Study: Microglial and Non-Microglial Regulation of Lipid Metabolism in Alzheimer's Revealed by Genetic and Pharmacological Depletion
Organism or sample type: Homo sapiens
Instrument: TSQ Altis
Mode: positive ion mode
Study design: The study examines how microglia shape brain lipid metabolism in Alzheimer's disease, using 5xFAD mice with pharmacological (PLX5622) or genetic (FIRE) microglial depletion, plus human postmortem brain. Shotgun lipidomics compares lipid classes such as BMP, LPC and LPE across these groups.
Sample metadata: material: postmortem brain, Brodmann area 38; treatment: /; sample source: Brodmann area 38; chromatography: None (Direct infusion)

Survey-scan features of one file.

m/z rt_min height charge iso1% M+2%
873.6 5.76 4.1e5 - - -
962.9 5.77 3.2e5 - - -
999.4 5.77 3.2e5 - - -
836.6 5.78 6.6e5 - - -
692.1 5.78 6.4e5 - - -
732.8 5.78 5.2e5 - - -
631.1 5.78 5.0e5 - - -
611.0 5.78 3.3e5 - - -
942.1 5.78 3.2e5 - - -
880.2 5.78 3.1e5 - - -
749.3 5.80 4.2e5 - - -
773.5 5.80 4.1e5 - - -
888.7 5.80 3.9e5 - - -
691.1 5.80 3.5e5 - - -
881.4 5.80 3.5e5 - - -
962.6 5.80 3.3e5 - - -
644.2 5.80 3.2e5 - - -
886.5 5.80 3.2e5 - - -
659.9 5.80 3.1e5 - - -
701.1 5.80 3.0e5 - - -
727.4 5.81 6.4e5 - - -
808.1 5.81 5.2e5 - - -
905.3 5.81 3.2e5 - - -
606.0 5.82 3.6e5 - - -
622.5 5.82 3.6e5 - - -
617.3 5.82 3.6e5 - - -
670.4 5.84 1.0e6 1 45 -
941.0 5.84 3.9e5 - - -
676.2 5.84 3.7e5 - - -
825.3 5.84 3.4e5 - - -
631.5 5.85 7.7e5 - - -
748.7 5.85 5.1e5 - - -
830.9 5.85 4.0e5 - - -
607.7 5.85 3.2e5 - - -
826.2 5.86 4.5e5 - - -
859.4 5.86 3.6e5 - - -
677.2 5.86 3.1e5 - - -
708.4 5.88 5.2e5 - - -
653.6 5.88 5.0e5 1 62 -
838.3 5.88 3.5e5 - - -
